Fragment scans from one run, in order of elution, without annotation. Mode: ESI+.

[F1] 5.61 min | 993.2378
	808.5916 = 5
	808.5393 = 3
	808.4525 = 2
	807.5867 = 6
	807.5258 = 5
	785.6097 = 2
	456.2886 = 2
	434.2949 = 4
	433.2862 = 16
	417.2868 = 3
	416.2833 = 21
	415.2815 = 77
	415.1947 = 4
	415.1222 = 2
	397.2667 = 2
	393.2980 = 2
	376.2905 = 4
	375.2889 = 13
	359.2845 = 4
	358.2818 = 26
	357.2774 = 100
	339.2714 = 3

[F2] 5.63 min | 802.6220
	449.2526 = 4
	433.3017 = 4
	415.2826 = 26
	413.2612 = 3
	411.3432 = 4
	411.3051 = 3
	410.3208 = 7
	375.2838 = 3
	359.2852 = 4
	358.2820 = 24
	357.2772 = 100
	357.1724 = 3
	356.2549 = 2
	355.2640 = 7
	339.2755 = 4
	221.1578 = 4
	215.1807 = 2
	203.1800 = 2
	195.1445 = 2
	189.1636 = 3
	175.1508 = 4
	161.1379 = 2

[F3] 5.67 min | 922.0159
	922.0192 = 100
	495.2119 = 11
	493.2077 = 5
	483.3185 = 5
	449.2496 = 5
	415.2943 = 16
	415.2511 = 14
	414.2712 = 8
	413.2651 = 12
	413.2268 = 7
	358.2855 = 7
	357.2761 = 22
	341.3002 = 5
	339.2424 = 6
	337.2677 = 12
	204.0964 = 5
	149.1270 = 5
	142.9424 = 8
	140.0700 = 8
	135.0005 = 6
	132.9936 = 5

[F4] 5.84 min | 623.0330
	623.0328 = 98
	559.0258 = 7
	558.0186 = 39
	541.0078 = 14
	540.0063 = 100
	478.9862 = 7
	477.9874 = 45
	475.9941 = 22
	457.9775 = 9
	455.9862 = 28
	415.9710 = 19
	413.9779 = 18
	395.9594 = 5
	393.9726 = 24
	373.9579 = 5
	353.9542 = 6
	351.9513 = 6
	331.9550 = 14
	329.9584 = 5
	309.9549 = 6
	289.9452 = 7
	287.9504 = 8

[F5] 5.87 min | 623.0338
	623.0298 = 91
	559.0157 = 5
	558.0181 = 35
	541.0069 = 10
	540.0057 = 100
	493.9972 = 5
	478.9674 = 5
	477.9881 = 44
	475.9912 = 23
	457.9814 = 7
	455.9883 = 19
	415.9716 = 14
	413.9778 = 14
	395.9727 = 6
	393.9691 = 30
	353.9527 = 7
	351.9609 = 14
	331.9502 = 12
	289.9416 = 7
	287.9473 = 5
	269.9363 = 5
	204.9750 = 6

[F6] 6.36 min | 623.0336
	623.0323 = 90
	558.0213 = 32
	541.0059 = 14
	540.0051 = 100
	539.9023 = 6
	478.9775 = 6
	477.9861 = 39
	477.9229 = 5
	475.9962 = 27
	457.9810 = 9
	455.9872 = 20
	415.9745 = 16
	413.9750 = 13
	393.9684 = 26
	353.9507 = 7
	351.9528 = 8
	331.9541 = 10
	291.9389 = 5
	290.9346 = 5
	289.9452 = 11
	269.9322 = 6
	125.9915 = 5

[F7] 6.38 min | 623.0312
	623.0300 = 96
	558.0127 = 32
	541.0059 = 14
	540.0045 = 100
	478.9856 = 7
	477.9865 = 33
	475.9906 = 23
	457.9864 = 10
	455.9888 = 20
	415.9735 = 15
	413.9733 = 14
	393.9668 = 24
	353.9514 = 6
	352.9441 = 6
	351.9621 = 14
	331.9568 = 13
	329.9584 = 9
	309.9486 = 5
	290.9323 = 5
	289.9432 = 7
	269.9290 = 6
	267.9431 = 5

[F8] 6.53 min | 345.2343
	345.2392 = 100
	251.0504 = 20
	184.0723 = 42
	172.1305 = 19
	125.0018 = 31

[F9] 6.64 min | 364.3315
	346.3266 = 50
	336.3334 = 27
	159.1179 = 32
	139.0781 = 100
	129.0716 = 27
	126.0654 = 54
	98.0554 = 32

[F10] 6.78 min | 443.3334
	443.3323 = 100
	441.2949 = 13
	441.2457 = 7
	179.0846 = 5

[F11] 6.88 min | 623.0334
	623.0322 = 82
	558.0166 = 29
	541.0115 = 22
	540.0045 = 100
	495.9977 = 6
	477.9901 = 50
	475.9948 = 23
	457.9840 = 7
	455.9905 = 25
	415.9776 = 23
	413.9716 = 14
	411.9820 = 6
	393.9709 = 34
	353.9550 = 6
	352.9429 = 6
	351.9609 = 9
	331.9602 = 12
	329.9559 = 7
	291.9361 = 6
	290.9320 = 8
	289.9455 = 10
	269.9338 = 6

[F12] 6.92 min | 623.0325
	623.0308 = 92
	558.0170 = 27
	541.0092 = 10
	540.0068 = 100
	478.9880 = 5
	477.9885 = 48
	475.9964 = 23
	457.9849 = 6
	455.9900 = 22
	415.9688 = 14
	413.9746 = 19
	393.9697 = 23
	373.9641 = 7
	353.9568 = 8
	351.9578 = 12
	347.2014 = 10
	331.9545 = 10
	291.9334 = 6
	290.9331 = 7
	289.9400 = 6
	287.9475 = 10
	269.9376 = 6

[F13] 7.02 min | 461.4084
	461.4055 = 100
	458.3324 = 5
	402.2966 = 4
	303.2321 = 4
	283.1581 = 4
	257.2090 = 4
	203.0887 = 5
	199.1518 = 5
	194.0822 = 6
	185.1303 = 5
	176.0266 = 4
	175.0828 = 5
	149.1283 = 4
	135.0083 = 6
	126.0170 = 6

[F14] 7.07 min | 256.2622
	256.2605 = 100
	200.2043 = 5
	149.1279 = 5
	135.1203 = 13
	125.0970 = 6
	119.0903 = 5
	116.1082 = 7
	107.0885 = 5
	103.0963 = 5
	102.0956 = 19
	95.0870 = 5

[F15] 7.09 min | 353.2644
	353.2626 = 6
	265.2710 = 10
	264.2710 = 73
	220.1495 = 5
	186.0697 = 5
	185.0497 = 5
	184.0737 = 100
	184.0153 = 6
	129.0741 = 6
	125.0069 = 13
	124.9838 = 5
	98.9903 = 10
	95.0887 = 12

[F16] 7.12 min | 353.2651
	265.2796 = 13
	264.2694 = 47
	264.2242 = 7
	256.2592 = 6
	256.1280 = 5
	216.1866 = 5
	186.0836 = 5
	185.0715 = 12
	184.0760 = 100
	133.0733 = 6
	125.0048 = 15
	124.9605 = 6
	122.1095 = 5
	98.9936 = 6

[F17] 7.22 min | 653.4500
	500.1888 = 2
	373.2039 = 11
	372.2939 = 3
	351.2450 = 2
	351.2156 = 3
	350.2121 = 17
	349.2119 = 100
	349.1170 = 3
	337.1910 = 2
	325.2008 = 3
	264.2678 = 3
	234.0818 = 2
	214.0763 = 3
	186.0737 = 2
	184.9394 = 2
	184.0734 = 6
	136.0410 = 2
	110.0668 = 2

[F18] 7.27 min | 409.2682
	409.2736 = 16
	368.2388 = 3
	349.2130 = 3
	270.8874 = 3
	266.2708 = 3
	265.2756 = 9
	264.2696 = 27
	264.2264 = 7
	200.0660 = 3
	185.0793 = 5
	185.0382 = 3
	184.0744 = 100
	184.0064 = 4
	175.1484 = 3
	125.0006 = 13
	110.0765 = 4

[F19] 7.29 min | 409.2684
	409.2661 = 12
	368.2473 = 5
	368.1915 = 5
	367.2171 = 4
	362.2549 = 3
	349.2099 = 7
	265.2586 = 8
	264.2733 = 43
	264.2115 = 5
	216.9863 = 3
	186.0829 = 4
	185.0743 = 5
	184.0750 = 100
	184.0395 = 8
	184.0188 = 4
	125.0022 = 9

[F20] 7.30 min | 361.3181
	361.3211 = 100
	359.3581 = 5
	201.0072 = 3
	150.0716 = 4

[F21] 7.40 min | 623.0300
	623.0328 = 84
	558.0109 = 29
	541.0098 = 16
	540.0038 = 100
	477.9837 = 42
	475.9941 = 24
	475.9433 = 7
	457.9752 = 7
	455.9867 = 24
	415.9707 = 16
	415.9342 = 6
	413.9747 = 17
	395.9675 = 8
	393.9657 = 24
	373.9668 = 6
	353.9619 = 8
	351.9655 = 9
	331.9517 = 11
	311.9434 = 6
	289.9389 = 10
	287.9531 = 9
	125.9919 = 8

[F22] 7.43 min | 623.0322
	623.0279 = 68
	558.0186 = 28
	541.0062 = 9
	540.0071 = 100
	477.9858 = 35
	475.9973 = 20
	457.9882 = 8
	455.9882 = 20
	415.9736 = 17
	414.9798 = 5
	413.9826 = 12
	411.9847 = 5
	393.9724 = 27
	373.9752 = 6
	353.9555 = 6
	351.9666 = 8
	333.9489 = 5
	331.9547 = 10
	329.9532 = 6
	290.9206 = 5
	289.9415 = 6
	269.9424 = 7

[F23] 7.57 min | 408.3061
	355.2787 = 3
	340.2121 = 3
	265.2676 = 6
	265.2280 = 3
	265.1962 = 3
	264.2657 = 38
	264.2275 = 9
	253.1045 = 3
	252.1851 = 3
	250.1489 = 5
	185.0642 = 4
	184.0742 = 100
	184.0294 = 7
	180.1404 = 3
	125.0017 = 13
	104.1088 = 3

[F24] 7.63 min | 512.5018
	512.4986 = 51
	510.4778 = 4
	404.1916 = 3
	374.2967 = 4
	311.2939 = 21
	284.2586 = 22
	283.2595 = 78
	276.2827 = 3
	274.2588 = 5
	257.2614 = 23
	256.2639 = 100
	248.1276 = 4
	232.0192 = 3
	228.2328 = 15
	228.2023 = 3
	220.1452 = 3
	202.1297 = 3
	184.0736 = 3
	172.0418 = 3
	102.0941 = 10
	97.1013 = 3

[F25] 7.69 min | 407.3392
	361.3195 = 2
	360.3332 = 3
	265.2736 = 14
	264.2686 = 52
	250.1781 = 3
	207.1525 = 2
	185.0742 = 3
	184.0748 = 100
	161.1339 = 2
	135.0081 = 5
	125.0035 = 7
	122.1006 = 3
	105.0721 = 3

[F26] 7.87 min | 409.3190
	390.3647 = 3
	265.2693 = 10
	264.2703 = 41
	186.0592 = 3
	185.0764 = 6
	184.0743 = 100
	184.0177 = 5
	143.0163 = 2
	125.9981 = 4
	125.0002 = 8
	98.9869 = 4
	98.9656 = 2

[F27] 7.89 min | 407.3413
	368.3909 = 2
	347.2450 = 2
	265.2607 = 12
	264.2678 = 45
	264.2054 = 3
	186.0731 = 2
	185.0772 = 6
	184.0742 = 100
	147.0240 = 2
	135.0111 = 4
	125.0024 = 3
	98.9742 = 2

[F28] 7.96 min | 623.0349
	623.0298 = 100
	559.0290 = 6
	558.0178 = 30
	541.0147 = 8
	540.9359 = 5
	540.0032 = 80
	477.9911 = 37
	475.9954 = 17
	457.9702 = 5
	455.9824 = 16
	415.9646 = 14
	413.9766 = 9
	393.9692 = 30
	353.9635 = 6
	351.9673 = 6
	331.9433 = 5
	291.9335 = 5
	290.9315 = 6
	289.9420 = 7
	204.9647 = 6
	168.0042 = 6
	125.9938 = 6

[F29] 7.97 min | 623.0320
	623.0339 = 100
	558.0170 = 38
	557.9534 = 9
	541.0010 = 13
	540.0040 = 93
	539.9017 = 8
	539.8588 = 7
	477.9904 = 46
	475.9939 = 27
	457.9798 = 10
	455.9825 = 18
	415.9624 = 17
	413.9718 = 20
	395.9620 = 7
	393.9749 = 23
	351.9585 = 12
	331.9561 = 17
	329.9518 = 8
	309.9485 = 7
	290.9254 = 9
	289.9409 = 8
	287.9471 = 11

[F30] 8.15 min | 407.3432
	266.2817 = 2
	265.2736 = 11
	264.2661 = 42
	264.2117 = 6
	185.0741 = 4
	184.0745 = 100
	184.0328 = 5
	183.9777 = 3
	135.0049 = 8
	124.9953 = 4
	109.1059 = 3

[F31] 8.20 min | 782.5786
	754.6178 = 3
	725.5082 = 3
	724.5027 = 3
	601.5220 = 3
	577.5279 = 3
	524.3679 = 2
	446.8853 = 2
	445.9654 = 2
	414.2502 = 3
	413.2646 = 12
	392.2696 = 2
	372.1828 = 2
	310.9167 = 7
	226.9466 = 3
	203.1775 = 2
	184.0754 = 100
	148.0084 = 3
	146.9838 = 16
	135.0121 = 2

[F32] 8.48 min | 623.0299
	623.0273 = 66
	558.0157 = 28
	541.0103 = 11
	540.0085 = 100
	477.9890 = 28
	475.9993 = 31
	455.9854 = 15
	415.9706 = 15
	413.9796 = 18
	411.9756 = 7
	393.9749 = 20
	393.9435 = 10
	371.9653 = 9
	351.9443 = 12
	349.9593 = 8
	331.9631 = 13
	329.9550 = 7
	291.9428 = 7
	290.9323 = 7
	289.9438 = 7
	226.9555 = 9
	200.9574 = 6

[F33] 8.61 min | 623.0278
	623.0358 = 95
	558.0300 = 26
	557.9835 = 26
	557.9481 = 16
	540.9607 = 10
	540.0015 = 100
	478.9818 = 11
	477.9903 = 52
	477.9161 = 11
	475.9930 = 31
	455.9783 = 22
	415.9713 = 13
	413.9806 = 28
	393.9708 = 31
	351.9529 = 11
	333.9400 = 12
	331.9528 = 21
	309.9591 = 10
	226.9549 = 20
	200.9639 = 10
	200.9434 = 10
	168.0078 = 11

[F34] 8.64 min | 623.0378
	623.0347 = 100
	559.0187 = 11
	558.0187 = 48
	541.0179 = 10
	540.0061 = 97
	477.9798 = 25
	475.9853 = 20
	455.9815 = 26
	415.9750 = 22
	413.9713 = 20
	393.9684 = 16
	391.9713 = 11
	373.9600 = 10
	351.9578 = 18
	349.9604 = 11
	331.9519 = 13
	289.9417 = 18
	269.9381 = 12
	226.9559 = 32
	216.9245 = 18
	200.9563 = 12
	158.9721 = 10

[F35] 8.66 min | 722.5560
	722.5551 = 100
	666.4775 = 5
	543.4902 = 4
	542.4604 = 5
	520.9398 = 4
	441.2336 = 3
	394.8985 = 4
	394.8686 = 4
	320.8847 = 4
	311.9092 = 5
	310.9218 = 6
	244.9827 = 6
	226.9553 = 11
	203.0591 = 4
	200.9518 = 15
	185.0868 = 4
	185.0659 = 3
	184.0737 = 33
	174.9589 = 5
	158.9714 = 8
	146.9930 = 5
	135.0038 = 5

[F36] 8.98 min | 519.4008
	519.4033 = 100
	382.9536 = 3
	244.8493 = 3
	238.1528 = 6
	237.1505 = 23
	200.9672 = 3
	158.9682 = 8

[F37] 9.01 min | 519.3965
	519.3904 = 100
	517.5594 = 5
	264.2682 = 8
	238.1568 = 11
	237.1511 = 31
	216.9189 = 13
	202.9887 = 6
	200.9569 = 6
	190.9313 = 7
	184.8903 = 8
	179.0930 = 7
	135.0046 = 11

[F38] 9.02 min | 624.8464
	623.0348 = 20
	622.9259 = 2
	622.0296 = 100
	602.0334 = 2
	558.0154 = 4
	540.9992 = 4
	539.9996 = 20
	477.9896 = 9
	475.9976 = 3
	415.9734 = 4
	413.9760 = 6
	393.9732 = 7
	371.9714 = 2
	352.9344 = 3
	331.9590 = 2
	287.9466 = 3
	226.9481 = 10
	218.9169 = 3
	216.9242 = 11
	200.9586 = 7
	200.9371 = 3
	158.9685 = 9

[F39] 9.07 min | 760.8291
	431.8474 = 5
	422.8745 = 5
	420.8838 = 9
	420.7736 = 9
	352.8843 = 11
	344.9250 = 4
	336.9200 = 7
	326.8974 = 4
	294.9269 = 4
	283.9593 = 4
	243.9191 = 5
	226.9508 = 88
	226.9072 = 7
	218.9160 = 12
	216.9220 = 33
	202.0146 = 4
	200.9538 = 27
	200.8978 = 4
	184.0726 = 100
	184.0327 = 7
	158.9671 = 8
	146.0625 = 5

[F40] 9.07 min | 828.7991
	773.4908 = 7
	768.5191 = 6
	430.9174 = 7
	422.8463 = 6
	420.8834 = 12
	420.8585 = 8
	362.9112 = 10
	352.9055 = 10
	352.8837 = 9
	336.9160 = 8
	320.8820 = 9
	310.9244 = 13
	284.9222 = 6
	270.9703 = 6
	262.0203 = 7
	226.9537 = 100
	216.9226 = 36
	200.9504 = 12
	185.0792 = 12
	184.0747 = 34
	158.9640 = 20
	135.0069 = 7

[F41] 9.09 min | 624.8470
	623.0306 = 20
	622.0287 = 100
	558.0207 = 3
	557.9805 = 4
	541.0044 = 3
	540.0013 = 16
	477.9982 = 7
	477.9600 = 3
	475.9819 = 4
	455.9697 = 3
	415.9792 = 3
	395.9420 = 3
	393.9709 = 5
	393.9491 = 3
	311.2975 = 3
	294.9277 = 2
	289.9402 = 3
	226.9499 = 14
	218.9265 = 4
	216.9222 = 12
	200.9548 = 7
	158.9662 = 10

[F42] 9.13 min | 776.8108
	436.8591 = 7
	434.8592 = 6
	370.8632 = 7
	368.8770 = 15
	336.9186 = 22
	302.8795 = 8
	270.9700 = 7
	255.9545 = 6
	244.9807 = 6
	242.9489 = 7
	240.9800 = 6
	234.9169 = 9
	234.8947 = 8
	232.9101 = 8
	226.9528 = 48
	218.9239 = 7
	216.9225 = 20
	207.0660 = 6
	200.9557 = 100
	184.0658 = 9
	174.9580 = 13
	158.9649 = 20

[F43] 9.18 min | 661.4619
	661.4633 = 100
	659.4997 = 7
	658.5073 = 7
	658.4601 = 6
	602.4396 = 9
	601.4497 = 20
	601.4042 = 11
	550.3452 = 6
	549.3362 = 21
	490.3238 = 6
	489.3125 = 12
	437.2047 = 6
	377.1927 = 6
	243.0818 = 5
	226.9534 = 6
	226.0802 = 7
	225.0765 = 75
	207.0629 = 9
	197.0796 = 8
	179.0666 = 6
	161.0597 = 6
	133.0650 = 5

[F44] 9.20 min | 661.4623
	661.4619 = 100
	659.5038 = 17
	658.5023 = 26
	602.4482 = 5
	601.4399 = 20
	551.3365 = 5
	550.3456 = 4
	549.3393 = 20
	546.3763 = 10
	489.3172 = 14
	437.1976 = 3
	377.2627 = 6
	377.1956 = 5
	377.1651 = 3
	243.0923 = 5
	227.0860 = 3
	226.0762 = 5
	225.0784 = 52
	208.0675 = 3
	207.0653 = 12
	197.0890 = 3
	179.0715 = 5

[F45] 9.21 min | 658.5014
	658.4979 = 75
	656.5172 = 9
	656.4705 = 9
	655.4978 = 11
	601.4490 = 18
	549.3430 = 27
	549.2970 = 14
	548.3889 = 7
	547.3986 = 11
	547.3640 = 9
	546.3693 = 25
	489.3264 = 14
	416.2304 = 9
	377.2537 = 11
	322.1211 = 6
	243.0879 = 14
	226.0740 = 8
	225.0738 = 100
	207.0639 = 18
	197.0818 = 14
	179.0693 = 8
	158.9712 = 7

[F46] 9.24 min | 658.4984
	658.5009 = 68
	656.5084 = 13
	656.4708 = 17
	601.4568 = 21
	550.3458 = 10
	549.3496 = 36
	547.3785 = 9
	546.3724 = 17
	489.3221 = 27
	437.2082 = 12
	434.2489 = 13
	377.1951 = 23
	237.1396 = 13
	226.9467 = 8
	226.0803 = 11
	225.0741 = 100
	216.9243 = 20
	216.9058 = 8
	207.0638 = 16
	200.9496 = 13
	197.0873 = 14
	161.0659 = 15

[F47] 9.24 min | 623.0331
	623.0359 = 65
	558.0157 = 30
	541.0170 = 12
	540.0046 = 100
	539.9443 = 13
	477.9926 = 29
	475.9980 = 19
	455.9992 = 10
	415.9668 = 18
	413.9772 = 24
	395.9866 = 11
	393.9751 = 18
	393.9563 = 12
	352.9429 = 17
	351.9631 = 12
	331.9540 = 15
	329.9570 = 15
	287.9544 = 12
	226.9480 = 28
	216.9205 = 58
	200.9483 = 9
	158.9685 = 14

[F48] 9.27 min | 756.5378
	756.5377 = 100
	697.5200 = 9
	696.5092 = 9
	644.4183 = 7
	644.3818 = 7
	362.9201 = 7
	320.1473 = 37
	320.0783 = 7
	320.0579 = 6
	302.1439 = 6
	292.1536 = 6
	274.1458 = 9
	270.9842 = 7
	226.9525 = 26
	226.9176 = 7
	218.9063 = 8
	216.8978 = 11
	200.9480 = 15
	184.0557 = 6
	182.1291 = 6
	164.9148 = 8
	158.9666 = 10

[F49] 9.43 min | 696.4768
	694.5314 = 41
	694.4410 = 5
	694.3531 = 6
	694.1307 = 3
	693.5322 = 70
	693.3823 = 4
	693.3267 = 4
	562.5058 = 9
	561.4937 = 26
	560.4987 = 100
	413.2788 = 3
	412.2657 = 3
	411.2635 = 5
	354.8943 = 3
	310.9332 = 4
	232.9124 = 3
	226.9540 = 28
	226.9156 = 4
	218.9199 = 9
	216.9207 = 14
	200.9477 = 8
	158.9662 = 12

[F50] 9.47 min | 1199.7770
	1199.7734 = 100
	1197.7809 = 1
	1197.7117 = 2
	899.5847 = 1
	792.7908 = 1
	725.5629 = 2
	621.1784 = 1
	599.8224 = 1
	561.5064 = 2
	560.4945 = 1
	556.8754 = 1
	498.9116 = 1
	498.8718 = 1
	430.9221 = 2
	430.8773 = 1
	420.8987 = 1
	404.9052 = 1
	362.9300 = 1
	362.8905 = 2
	269.9898 = 1
	226.9366 = 3
	216.9247 = 2

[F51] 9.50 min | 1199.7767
	1199.7762 = 100
	1197.7729 = 2
	854.9138 = 1
	776.6599 = 1
	726.5336 = 1
	725.5582 = 2
	685.4400 = 1
	652.8738 = 2
	560.5020 = 3
	540.8880 = 1
	430.9061 = 2
	396.8992 = 1
	362.9198 = 3
	294.9344 = 2
	226.9558 = 7
	226.9272 = 3
	209.0945 = 2
	158.9648 = 3

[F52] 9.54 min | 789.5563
	729.5397 = 9
	677.3569 = 12
	378.9150 = 12
	352.8908 = 10
	311.9357 = 9
	297.0990 = 15
	297.0493 = 9
	294.9416 = 9
	279.0761 = 17
	244.9799 = 14
	242.9434 = 16
	235.0911 = 11
	226.9503 = 36
	226.9213 = 11
	218.9191 = 10
	216.9222 = 18
	200.9564 = 21
	184.0733 = 100
	184.0339 = 15
	174.9530 = 11
	158.9690 = 20
	134.9921 = 10

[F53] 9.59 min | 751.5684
	751.5724 = 100
	711.3741 = 7
	710.3831 = 7
	709.3844 = 8
	709.2812 = 7
	570.5170 = 6
	469.3192 = 9
	419.2504 = 8
	411.8632 = 6
	354.8973 = 6
	352.8943 = 6
	342.8531 = 11
	327.2332 = 9
	243.9424 = 6
	227.9451 = 9
	226.9517 = 52
	218.9221 = 10
	216.9192 = 38
	200.9546 = 11
	200.8992 = 8
	158.9709 = 9
	135.0005 = 8

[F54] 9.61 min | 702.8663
	645.3757 = 3
	461.2491 = 3
	430.9176 = 4
	430.8460 = 3
	362.9286 = 9
	294.9369 = 3
	286.1454 = 2
	228.9621 = 4
	226.9515 = 100
	216.9254 = 4
	216.9023 = 2
	200.9530 = 8
	200.9185 = 2
	185.0829 = 5
	184.0730 = 81
	184.0398 = 11
	176.0675 = 3
	176.0125 = 2
	175.9561 = 3
	158.9654 = 35
	156.9831 = 3
	135.0081 = 3

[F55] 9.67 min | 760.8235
	616.8834 = 4
	420.8961 = 5
	380.9142 = 4
	362.9160 = 13
	354.8868 = 5
	352.8961 = 13
	336.9164 = 6
	294.9347 = 14
	285.0147 = 4
	268.9375 = 4
	238.0176 = 4
	227.9530 = 8
	226.9536 = 100
	224.0978 = 4
	218.9216 = 12
	216.9228 = 54
	200.9547 = 21
	184.0761 = 22
	162.0446 = 4
	158.9651 = 27
	150.9364 = 4

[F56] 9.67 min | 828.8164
	649.4807 = 4
	430.9188 = 8
	422.9015 = 4
	421.2189 = 5
	420.8906 = 16
	362.9253 = 11
	354.8903 = 9
	352.9010 = 29
	352.8676 = 12
	336.9271 = 7
	336.8927 = 4
	298.0188 = 8
	294.9375 = 10
	270.9843 = 4
	269.9724 = 5
	241.0562 = 5
	226.9533 = 100
	218.9195 = 15
	216.9198 = 24
	200.9586 = 7
	184.0734 = 4
	158.9667 = 21

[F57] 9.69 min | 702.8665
	592.3811 = 2
	591.3884 = 8
	591.3162 = 3
	479.2695 = 3
	479.2404 = 2
	430.9170 = 4
	387.0435 = 2
	362.9213 = 9
	336.9307 = 2
	294.9372 = 8
	227.9574 = 5
	226.9522 = 100
	226.8964 = 3
	226.8477 = 2
	218.9200 = 2
	216.9141 = 3
	200.9541 = 5
	200.9057 = 2
	185.0735 = 3
	184.0740 = 56
	176.0617 = 3
	158.9629 = 18

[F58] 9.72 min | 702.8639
	592.3915 = 2
	591.3958 = 4
	591.3508 = 3
	474.9362 = 2
	430.9161 = 3
	362.9280 = 10
	305.2215 = 2
	294.9289 = 4
	227.9533 = 3
	226.9511 = 100
	200.9536 = 6
	186.0764 = 2
	185.0766 = 4
	184.0733 = 46
	176.0612 = 2
	162.9975 = 3
	158.9659 = 36
	134.0337 = 2
	132.9861 = 2

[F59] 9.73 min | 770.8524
	703.4802 = 3
	498.9003 = 3
	437.1855 = 3
	430.9172 = 5
	430.8639 = 4
	421.9032 = 3
	362.9104 = 12
	336.9352 = 2
	298.0337 = 4
	294.9327 = 4
	294.8984 = 3
	270.9813 = 3
	227.9505 = 3
	226.9523 = 100
	216.9276 = 6
	213.0062 = 2
	200.9533 = 7
	188.0117 = 2
	162.0376 = 3
	159.9753 = 3
	158.9676 = 18
	135.0057 = 5

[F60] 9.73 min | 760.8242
	488.8740 = 4
	430.9123 = 5
	420.8912 = 11
	364.9161 = 4
	362.9302 = 10
	354.8927 = 7
	352.9039 = 14
	336.9334 = 6
	336.9115 = 7
	294.9360 = 7
	286.9032 = 8
	285.0082 = 5
	284.9120 = 6
	270.9803 = 11
	227.9449 = 4
	226.9531 = 100
	218.9230 = 18
	216.9220 = 55
	200.9506 = 9
	184.0779 = 13
	158.9668 = 18
	158.9447 = 4

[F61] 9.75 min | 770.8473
	704.5218 = 2
	637.0256 = 2
	554.4234 = 2
	498.9030 = 2
	430.9174 = 9
	420.8815 = 2
	362.9273 = 16
	336.9178 = 3
	299.0386 = 3
	294.9367 = 6
	227.9501 = 5
	226.9525 = 100
	218.9229 = 3
	217.0714 = 2
	216.9137 = 4
	200.9572 = 6
	189.0163 = 2
	188.0582 = 2
	158.9638 = 14

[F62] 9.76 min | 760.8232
	430.8969 = 9
	420.8849 = 15
	362.9319 = 5
	362.9019 = 5
	355.0576 = 4
	354.8993 = 4
	353.8997 = 5
	352.8939 = 15
	336.9241 = 4
	294.9390 = 4
	270.9546 = 5
	264.2714 = 3
	226.9524 = 100
	218.9659 = 4
	218.9199 = 19
	216.9246 = 48
	200.9558 = 23
	184.0732 = 12
	158.9661 = 19
	146.9847 = 3
	135.0054 = 5
	101.0750 = 4

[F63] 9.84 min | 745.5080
	742.5213 = 5
	686.4452 = 13
	685.4327 = 17
	685.3944 = 11
	474.9229 = 7
	404.9080 = 12
	354.8848 = 6
	336.9211 = 30
	270.9814 = 30
	268.9510 = 6
	226.9539 = 34
	226.9204 = 6
	216.9306 = 6
	208.8658 = 5
	200.9511 = 100
	200.9105 = 8
	184.0789 = 6
	158.9707 = 7
	158.9404 = 6
	135.0045 = 21

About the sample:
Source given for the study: animalia
Acquired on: maXis
Preparation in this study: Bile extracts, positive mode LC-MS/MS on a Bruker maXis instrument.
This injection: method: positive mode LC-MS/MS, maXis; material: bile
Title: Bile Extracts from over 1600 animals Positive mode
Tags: Bile Acids, Animals, Bile Salts
